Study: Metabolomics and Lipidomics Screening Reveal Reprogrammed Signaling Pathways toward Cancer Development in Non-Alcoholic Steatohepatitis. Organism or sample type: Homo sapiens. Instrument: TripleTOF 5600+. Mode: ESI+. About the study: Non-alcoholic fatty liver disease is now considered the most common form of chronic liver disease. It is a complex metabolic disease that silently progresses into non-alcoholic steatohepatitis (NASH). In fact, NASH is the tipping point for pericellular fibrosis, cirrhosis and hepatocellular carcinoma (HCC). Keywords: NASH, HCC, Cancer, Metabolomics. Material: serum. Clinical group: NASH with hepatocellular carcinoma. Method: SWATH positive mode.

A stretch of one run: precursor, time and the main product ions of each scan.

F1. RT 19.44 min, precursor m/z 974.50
M/Z	479.262	495.232	513.357	517.217	533.190	541.288	546.357	562.329	563.209	564.243	956.596	959.000	963.557	964.545	964.595	965.574	966.681	969.535
intensity	33	74	27	30	30	31	39	100	90	26	31	38	75	31	41	39	30	38

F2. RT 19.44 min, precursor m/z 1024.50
M/Z	524.372	525.246	546.346	547.233	547.342	562.320	563.194	563.328	564.214	583.295	1001.914	1003.505	1006.548	1009.562	1013.579	1014.542	1018.400	1021.656
intensity	19	22	81	23	33	100	48	46	19	21	22	23	19	73	30	22	20	20

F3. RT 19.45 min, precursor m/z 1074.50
M/Z	284.329	546.342	562.324	563.202	563.328	564.330	1053.536	1053.939	1054.640	1054.894	1054.955	1055.956	1056.797	1060.848	1064.565	1067.597	1069.580	1071.636
intensity	39	13	49	14	20	16	14	100	18	39	62	33	14	18	20	16	20	13

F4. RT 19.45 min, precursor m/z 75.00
M/Z	53.001	53.038	54.033	55.054	56.047	57.045	57.053	59.048	60.048	61.029	63.021	65.037	69.044	70.064	72.079
intensity	12	16	3	3	2	3	2	100	10	15	2	3	23	7	7

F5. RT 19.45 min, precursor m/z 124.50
M/Z	58.066	59.050	65.039	72.081	73.066	77.040	91.055	93.036	93.061	107.071	108.081	114.093	116.066	117.093	118.088	120.081	121.029	122.098
intensity	36	56	97	20	41	12	16	18	11	13	32	18	12	11	100	13	88	19

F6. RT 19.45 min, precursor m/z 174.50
M/Z	55.055	65.039	73.066	93.035	93.070	102.092	107.087	121.029	132.077	135.046	135.105	149.025	150.028	158.097	158.154	162.109	163.042	171.148
intensity	7	11	15	9	8	9	9	20	9	9	12	100	24	8	49	10	10	7

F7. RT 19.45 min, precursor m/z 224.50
M/Z	57.069	93.069	105.068	121.027	129.064	145.099	149.022	150.025	159.063	165.057	173.080	177.126	205.158	206.161	207.166	217.105	219.171	220.181
intensity	5	6	5	12	4	6	100	11	6	4	4	4	25	5	5	5	5	8

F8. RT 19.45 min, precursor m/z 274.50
M/Z	57.070	60.081	121.029	149.023	150.027	205.086
intensity	2	2	3	100	9	5

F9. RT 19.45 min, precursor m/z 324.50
M/Z	91.051	112.894	147.079	149.023	227.205	279.234	283.264	295.229	297.245	301.141	302.145	304.303	307.257	313.247	317.116	318.119	319.116	319.224
intensity	11	14	27	16	16	28	11	20	15	78	23	40	11	22	100	26	11	22

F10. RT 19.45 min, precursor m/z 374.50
M/Z	106.086	135.117	149.024	163.076	227.200	259.159	305.245	313.253	329.251	331.264	332.267	347.256	349.275	350.280	355.071	365.266	368.316	369.316
intensity	26	25	69	25	35	22	21	21	37	100	32	32	70	23	21	28	95	23

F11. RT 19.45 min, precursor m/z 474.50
M/Z	181.050	253.071	309.136	341.019	341.307	383.210	429.335	437.337	445.119	445.331	447.348	455.349	457.262	459.272	461.325	463.345	464.327	465.353
intensity	35	87	63	49	41	86	40	36	46	52	73	38	100	60	68	73	46	73

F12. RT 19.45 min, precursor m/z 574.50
M/Z	104.106	301.141	317.115	503.253	504.257	519.403	525.245	526.264	551.332	553.373	561.314	562.325	563.204	563.334	564.331	565.337	567.290	571.340
intensity	5	8	14	26	6	4	8	4	7	6	6	100	18	39	17	12	8	7

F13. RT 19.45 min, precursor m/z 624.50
M/Z	221.083	281.052	355.070	356.071	357.072	545.353	546.358	562.326	603.416	607.372	610.182	611.191	611.372	612.184	613.188	613.325	619.399	621.415
intensity	17	16	57	23	15	13	17	24	17	16	100	66	26	51	25	16	15	27

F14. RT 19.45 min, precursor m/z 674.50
M/Z	341.014	355.076	429.094	562.330	651.398	653.370	655.372	656.386	657.384	659.375	661.414	663.202	663.425	664.441	665.424	666.456	667.447	671.328
intensity	44	54	68	46	28	30	90	73	35	38	66	38	40	48	100	42	37	28

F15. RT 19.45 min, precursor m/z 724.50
M/Z	291.230	562.327	700.412	701.399	704.424	705.421	705.487	706.454	707.396	707.499	708.494	709.472	710.455	711.408	717.415	720.525	721.456	722.504
intensity	6	10	7	15	11	7	7	6	9	7	5	7	6	9	6	6	11	100

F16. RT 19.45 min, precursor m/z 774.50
M/Z	509.277	562.335	749.501	750.533	751.508	752.506	753.394	754.472	757.393	758.216	759.219	760.225	761.516	766.528	767.531	768.533	769.545	772.488
intensity	5	7	10	8	5	6	6	5	6	11	10	6	5	100	47	18	7	4

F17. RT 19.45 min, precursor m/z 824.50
M/Z	284.331	355.072	525.255	562.330	563.331	566.503	793.535	803.412	804.508	808.569	810.557	811.563	812.563	813.459	814.581	815.489	816.545	817.479
intensity	9	7	8	11	7	6	10	5	5	8	100	43	17	5	8	7	7	5

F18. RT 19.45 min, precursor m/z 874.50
M/Z	479.259	509.281	525.254	546.344	562.331	563.316	853.477	854.588	855.599	856.585	857.609	858.512	859.433	860.539	861.471	869.554	870.568	872.496
intensity	12	10	13	12	22	11	12	100	47	22	15	11	15	11	19	15	13	11

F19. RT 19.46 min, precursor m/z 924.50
M/Z	479.261	495.240	546.348	547.356	562.326	563.213	906.493	907.290	911.468	916.523	918.582	919.538	920.563	920.652	921.473	921.640	922.008	922.532
intensity	49	41	48	23	96	35	27	24	29	25	31	100	57	59	25	33	47	33

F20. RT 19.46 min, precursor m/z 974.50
M/Z	479.269	495.238	496.249	525.235	546.359	547.234	547.358	562.328	563.195	563.325	951.556	960.030	963.567	964.542	965.560	966.608	967.525	969.509
intensity	32	33	18	21	45	24	18	100	19	33	26	19	46	23	32	25	25	19

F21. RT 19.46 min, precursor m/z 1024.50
M/Z	524.367	525.252	546.350	547.223	547.356	562.330	563.206	563.329	564.209	1001.616	1002.602	1007.595	1009.563	1010.515	1014.429	1019.370	1020.436	1021.548
intensity	15	12	50	37	13	100	33	28	16	25	15	13	17	13	15	16	22	16

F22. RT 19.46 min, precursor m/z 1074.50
M/Z	284.329	546.354	562.324	563.330	1053.933	1054.533	1054.703	1054.930	1054.998	1055.949	1056.670	1057.476	1058.634	1059.648	1063.430	1064.631	1067.951	1068.969
intensity	36	14	78	17	100	16	13	66	21	39	23	13	13	15	22	14	14	14

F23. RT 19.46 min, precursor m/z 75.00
M/Z	51.023	53.001	53.038	55.054	57.033	57.063	58.064	58.869	59.049	60.042	60.053	60.078	61.028	69.043	70.064	72.042	72.080	73.066
intensity	3	12	7	3	2	10	2	3	100	3	4	5	10	21	11	3	3	8

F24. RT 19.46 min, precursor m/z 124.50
M/Z	58.064	59.049	59.071	65.038	72.079	73.064	77.037	80.025	91.053	93.032	108.079	109.079	114.092	118.085	120.080	121.027	122.032	122.095
intensity	27	45	13	98	26	34	11	16	15	30	20	13	14	87	14	100	16	13

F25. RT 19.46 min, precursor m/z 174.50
M/Z	59.049	73.065	89.059	102.092	107.087	117.059	121.032	133.068	135.045	135.098	149.025	150.028	158.100	158.154	159.157	162.121	163.039	163.118
intensity	19	22	17	15	18	16	19	19	34	21	99	23	26	100	17	23	16	14

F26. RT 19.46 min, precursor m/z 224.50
M/Z	91.052	95.083	121.027	145.102	147.085	149.022	150.025	156.081	158.027	159.065	173.081	177.053	205.158	207.167	217.108	219.177	220.183	221.176
intensity	5	5	10	5	5	100	9	6	7	10	5	6	29	7	8	6	11	5

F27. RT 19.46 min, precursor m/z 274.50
M/Z	57.070	60.080	121.028	149.023	150.026	205.086
intensity	2	3	4	100	13	4

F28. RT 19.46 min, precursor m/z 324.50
M/Z	91.055	95.086	112.895	147.079	149.022	227.202	277.214	279.231	280.242	283.257	295.228	301.141	302.142	304.298	317.115	318.120	319.114	319.225
intensity	12	11	13	22	12	17	14	30	10	20	27	79	20	25	100	15	14	23

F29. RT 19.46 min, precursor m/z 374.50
M/Z	106.085	149.022	163.074	195.135	227.200	279.230	305.244	313.249	319.263	329.247	331.262	332.268	347.254	349.271	350.280	365.270	367.281	368.318
intensity	20	52	21	28	32	26	22	28	31	26	100	27	31	81	22	24	22	68

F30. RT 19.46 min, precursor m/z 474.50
M/Z	181.047	253.070	309.131	341.018	341.301	383.205	403.315	421.327	429.335	437.331	445.115	445.326	447.343	457.241	459.291	461.318	463.344	465.352
intensity	40	78	74	44	46	86	42	42	53	45	55	51	76	100	40	61	55	88

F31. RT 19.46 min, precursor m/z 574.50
M/Z	104.107	301.141	317.116	503.254	504.260	525.253	551.294	551.386	553.320	555.341	561.334	562.328	563.207	563.333	564.334	565.337	567.307	571.346
intensity	7	7	8	23	7	11	4	4	4	4	5	100	10	45	21	9	6	7

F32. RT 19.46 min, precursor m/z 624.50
M/Z	221.082	281.053	355.068	356.072	357.068	487.284	545.347	546.349	562.323	603.401	604.388	610.186	611.185	611.353	612.190	613.193	613.348	622.418
intensity	19	16	67	27	15	14	72	44	33	31	17	100	79	16	45	24	14	19

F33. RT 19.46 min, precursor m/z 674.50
M/Z	429.090	431.085	546.359	562.326	653.344	655.378	656.415	657.413	659.394	661.410	662.412	663.202	663.417	664.454	665.412	666.418	669.356	670.405
intensity	37	25	30	24	26	100	21	41	35	50	34	24	45	63	89	31	29	23

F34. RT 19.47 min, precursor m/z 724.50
M/Z	184.073	441.263	562.333	700.419	701.378	701.504	702.397	705.490	707.498	708.501	709.451	710.454	711.461	714.470	719.418	720.230	722.508	724.507
intensity	5	5	13	6	7	6	6	14	6	6	11	7	8	6	5	5	100	13

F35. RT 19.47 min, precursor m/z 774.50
M/Z	538.495	562.327	749.506	750.514	752.518	753.418	755.454	757.409	757.528	758.230	759.237	760.228	761.216	763.463	766.537	767.538	768.534	771.459
intensity	6	8	10	10	7	5	5	7	6	10	11	7	6	5	100	46	23	7

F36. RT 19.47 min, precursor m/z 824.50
M/Z	284.333	479.270	525.251	546.361	562.335	793.537	794.561	801.416	803.468	807.496	808.567	810.565	811.172	811.567	812.564	815.552	819.545	820.594
intensity	10	6	9	5	15	7	6	6	5	6	5	100	5	49	11	5	6	6

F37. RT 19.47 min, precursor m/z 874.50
M/Z	284.333	479.271	495.229	526.272	546.351	562.323	851.509	854.590	855.593	856.597	857.528	861.399	861.507	862.564	863.394	864.532	867.529	869.558
intensity	11	14	17	15	17	41	11	100	58	28	15	11	22	10	14	15	12	13

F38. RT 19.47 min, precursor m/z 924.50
M/Z	479.255	503.266	546.350	547.237	562.326	563.201	563.331	903.466	903.567	904.564	908.260	913.585	919.530	919.568	920.544	920.646	921.548	922.013
intensity	23	26	65	30	100	21	25	33	22	26	25	22	56	39	22	32	20	38

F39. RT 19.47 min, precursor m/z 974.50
M/Z	495.240	546.354	547.240	562.330	563.210	563.331	564.327	951.482	956.171	956.628	957.409	958.137	959.182	963.574	964.556	965.560	966.721	967.484
intensity	30	69	28	100	35	46	29	52	25	28	25	24	27	69	30	35	26	37

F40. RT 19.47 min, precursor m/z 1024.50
M/Z	524.375	525.256	546.351	547.244	547.363	562.329	563.214	563.333	564.339	565.213	1001.577	1007.631	1008.579	1009.552	1014.643	1015.434	1020.576	1020.653
intensity	19	13	59	13	15	100	28	27	19	11	15	12	14	10	12	10	12	11

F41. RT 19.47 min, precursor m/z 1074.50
M/Z	284.331	546.355	562.334	563.214	563.327	564.330	946.118	1051.980	1052.688	1053.947	1054.940	1055.961	1056.670	1064.503	1064.669	1065.692	1067.953	1070.582
intensity	26	17	57	14	21	11	7	8	13	100	63	23	11	10	8	8	11	12

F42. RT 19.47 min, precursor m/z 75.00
M/Z	51.025	53.002	53.038	54.038	55.054	56.055	58.066	59.049	60.045	60.082	61.028	65.040	69.045	70.065	72.044	72.081
intensity	5	8	6	3	5	2	4	100	6	7	8	4	26	15	3	3

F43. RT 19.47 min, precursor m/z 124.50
M/Z	58.065	59.048	59.070	65.038	70.065	72.080	73.064	77.038	91.051	93.032	94.069	107.072	108.078	114.091	118.084	120.078	121.028	122.096
intensity	62	61	26	100	11	19	41	16	17	23	11	14	21	11	88	16	52	26

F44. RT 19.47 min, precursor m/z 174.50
M/Z	57.069	65.037	79.052	91.054	93.061	107.047	117.068	121.027	135.043	135.104	149.022	150.026	157.091	158.096	158.153	159.155	162.114	163.039
intensity	9	14	8	11	16	8	12	23	17	15	100	16	10	13	62	9	9	8

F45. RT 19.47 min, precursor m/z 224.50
M/Z	91.053	93.068	119.084	121.029	133.100	145.104	149.023	150.026	159.064	177.054	205.158	206.163	207.169	217.106	219.174	220.181	221.182	222.114
intensity	9	8	9	13	8	6	100	8	7	8	43	5	7	8	8	15	6	10

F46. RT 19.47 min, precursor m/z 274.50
M/Z	57.069	60.080	121.028	149.022	150.025	205.085
intensity	3	3	4	100	10	6

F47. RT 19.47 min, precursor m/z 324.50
M/Z	147.080	149.026	199.171	277.220	279.235	283.263	293.238	295.230	297.251	301.141	302.146	304.300	307.254	309.238	317.118	318.121	319.122	319.227
intensity	26	14	13	18	33	15	12	29	15	76	17	26	14	12	100	16	20	17

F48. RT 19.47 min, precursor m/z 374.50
M/Z	135.115	149.023	227.198	301.255	305.246	313.249	319.260	329.248	331.264	332.264	335.262	347.258	349.273	350.282	365.273	367.284	368.314	369.320
intensity	18	47	20	15	24	33	40	27	100	23	16	37	66	25	28	19	46	17

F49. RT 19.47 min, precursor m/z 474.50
M/Z	181.049	253.070	309.132	341.018	341.305	375.169	383.204	403.320	411.327	429.336	445.117	445.332	447.346	457.248	461.321	463.341	464.328	465.350
intensity	34	54	54	40	37	42	64	40	40	47	40	46	58	100	53	76	43	79

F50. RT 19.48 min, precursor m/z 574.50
M/Z	104.108	301.141	317.116	503.255	504.254	519.398	525.254	526.256	557.381	560.376	562.328	563.209	563.333	564.218	564.330	565.343	567.296	571.351
intensity	9	3	6	20	6	4	10	3	3	3	100	9	39	4	18	7	5	4

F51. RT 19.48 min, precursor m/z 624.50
M/Z	221.083	355.069	356.071	545.349	546.347	562.325	603.413	607.357	609.386	610.186	611.183	611.345	612.187	612.345	613.185	613.328	616.179	621.400
intensity	16	59	20	36	42	41	27	21	15	100	52	20	34	16	18	16	14	19

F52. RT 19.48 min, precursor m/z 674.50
M/Z	341.022	355.075	429.090	562.323	651.376	651.466	653.375	655.377	656.389	657.354	660.398	661.445	663.440	664.455	665.400	665.460	668.387	669.359
intensity	34	27	42	47	25	24	28	100	43	32	25	68	30	42	29	42	25	29

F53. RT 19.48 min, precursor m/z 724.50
M/Z	133.085	562.329	563.333	700.399	701.402	702.428	703.495	703.567	705.477	706.474	707.420	708.472	709.447	712.595	716.419	718.474	721.434	722.509
intensity	5	13	6	7	5	6	5	7	17	9	5	6	10	5	7	6	7	100

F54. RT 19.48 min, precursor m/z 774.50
M/Z	562.327	563.336	749.503	752.521	753.430	754.475	755.521	758.226	759.218	760.215	761.213	762.469	766.534	767.535	768.545	769.538	771.488	772.495
intensity	12	4	10	6	7	4	4	10	8	5	7	4	100	45	10	5	7	6

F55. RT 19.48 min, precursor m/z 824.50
M/Z	284.330	525.253	546.355	547.344	562.319	563.330	794.523	801.431	807.534	808.553	809.483	810.559	811.554	812.571	815.496	816.525	818.488	820.559
intensity	11	9	12	6	25	9	5	8	7	6	6	100	53	19	5	6	7	11

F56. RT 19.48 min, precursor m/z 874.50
M/Z	284.330	495.226	509.279	525.253	562.331	564.343	657.460	853.439	853.542	854.582	855.587	856.559	857.420	863.384	863.503	864.519	868.378	869.564
intensity	12	15	14	12	47	12	11	15	12	100	60	20	18	13	13	12	21	18

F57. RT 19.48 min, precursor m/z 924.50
M/Z	531.267	546.354	547.353	562.320	563.321	810.295	906.266	907.281	907.570	912.565	917.617	919.542	920.521	920.652	921.533	921.619	921.998	922.659
intensity	16	58	22	100	36	19	18	19	15	16	18	46	40	53	18	16	34	29

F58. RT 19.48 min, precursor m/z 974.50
M/Z	495.235	509.286	525.263	546.356	547.236	547.370	562.329	563.214	563.332	951.426	951.588	961.589	962.613	963.545	963.782	964.534	965.517	966.576
intensity	20	17	16	36	13	12	100	24	29	23	13	13	18	28	18	15	16	12

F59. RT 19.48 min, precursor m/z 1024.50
M/Z	524.370	525.258	546.356	547.235	547.361	548.240	562.327	563.212	563.335	564.207	564.325	1001.642	1002.664	1007.605	1012.589	1013.559	1015.502	1019.493
intensity	21	10	76	15	25	10	100	25	30	12	15	12	12	12	11	13	12	10

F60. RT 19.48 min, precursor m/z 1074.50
M/Z	284.333	546.359	562.328	563.222	563.332	1052.603	1053.945	1054.586	1054.951	1055.517	1055.967	1056.946	1059.629	1059.827	1061.649	1065.664	1066.679	1067.956
intensity	23	14	55	10	11	12	100	9	67	14	29	10	8	9	9	10	14	16

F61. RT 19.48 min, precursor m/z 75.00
M/Z	51.021	53.003	53.039	55.055	56.052	58.027	58.067	58.877	59.050	60.050	60.083	61.029	61.051	65.040	69.045	70.065	72.044	72.080
intensity	5	12	6	4	3	3	3	3	100	8	4	4	3	4	18	9	6	6

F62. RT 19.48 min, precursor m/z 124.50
M/Z	58.064	59.048	59.071	65.037	72.080	73.063	77.037	79.053	93.033	93.056	106.062	108.078	109.011	115.048	118.084	119.085	121.028	122.095
intensity	37	56	15	90	22	35	16	13	13	31	16	21	13	15	100	16	97	31

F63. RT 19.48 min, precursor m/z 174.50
M/Z	65.038	73.063	77.037	91.053	107.048	117.067	121.026	121.093	133.064	135.043	135.099	149.022	150.025	156.079	158.094	158.153	162.112	171.143
intensity	19	14	10	12	14	12	23	11	11	21	13	100	23	13	12	61	17	11

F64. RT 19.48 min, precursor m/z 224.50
M/Z	65.037	119.084	121.029	129.064	145.102	149.024	150.026	159.066	177.053	195.129	205.159	206.161	207.173	214.090	217.109	219.174	220.181	222.110
intensity	7	8	8	7	8	100	9	12	9	8	54	10	13	7	10	7	20	7

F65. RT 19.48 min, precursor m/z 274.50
M/Z	57.070	60.080	121.029	149.023	150.027	205.088
intensity	2	2	3	100	11	5

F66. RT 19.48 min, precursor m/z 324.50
M/Z	147.081	149.022	197.927	227.200	265.255	277.221	279.233	295.231	297.243	300.993	301.143	302.144	304.300	305.270	307.213	317.119	318.117	319.228
intensity	17	11	13	21	13	20	37	28	21	12	76	19	41	17	14	100	20	15

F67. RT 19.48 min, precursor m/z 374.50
M/Z	135.116	149.023	185.081	195.132	227.200	279.229	305.245	313.247	319.259	329.243	331.261	332.268	347.254	348.262	349.273	350.275	365.268	368.313
intensity	25	61	23	25	38	23	26	29	36	37	100	23	48	23	91	26	22	59

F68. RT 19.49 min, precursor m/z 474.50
M/Z	253.071	309.131	341.018	383.207	411.325	421.332	429.092	429.335	445.122	445.330	447.345	455.349	457.244	458.249	461.327	463.341	464.325	465.356
intensity	64	41	50	59	47	33	37	70	40	43	98	34	100	33	64	83	45	98

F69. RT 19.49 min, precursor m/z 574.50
M/Z	104.105	301.138	317.112	503.251	504.257	505.247	524.367	525.255	550.628	551.328	557.368	562.325	563.208	563.331	564.325	565.332	567.326	571.336
intensity	8	6	9	24	7	4	4	8	3	4	3	100	13	37	18	6	4	5

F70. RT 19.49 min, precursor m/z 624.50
M/Z	221.084	281.053	355.071	356.075	357.071	487.286	545.359	546.352	562.332	604.415	607.357	609.447	610.184	611.187	611.351	612.181	613.192	619.405
intensity	23	21	74	27	24	25	26	30	57	22	26	23	100	71	26	53	24	24

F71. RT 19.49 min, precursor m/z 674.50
M/Z	341.020	429.088	430.089	562.326	650.401	651.339	655.377	656.403	657.376	661.421	662.441	663.423	664.453	665.434	666.435	669.364	671.448	672.406
intensity	24	41	25	61	31	28	100	54	52	65	45	49	38	43	39	38	37	28

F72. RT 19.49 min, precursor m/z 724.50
M/Z	133.086	184.072	291.234	457.238	562.330	564.329	700.416	701.382	702.415	704.514	705.484	706.487	707.498	708.497	709.401	713.404	716.362	722.506
intensity	4	4	4	4	17	4	6	7	5	4	13	16	6	8	4	4	4	100

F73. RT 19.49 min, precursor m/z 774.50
M/Z	503.258	538.483	562.331	563.326	749.497	750.501	751.437	752.512	754.474	756.491	758.230	759.228	760.208	762.566	766.529	767.532	768.536	769.539
intensity	5	6	14	4	10	6	5	5	7	4	17	8	12	4	100	56	15	8

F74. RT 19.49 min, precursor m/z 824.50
M/Z	284.329	509.275	546.343	547.226	562.326	563.322	584.527	793.522	801.364	802.542	803.470	805.470	808.591	809.588	810.557	811.565	812.545	815.492
intensity	10	6	9	7	29	8	7	10	10	6	7	8	7	7	100	59	17	13
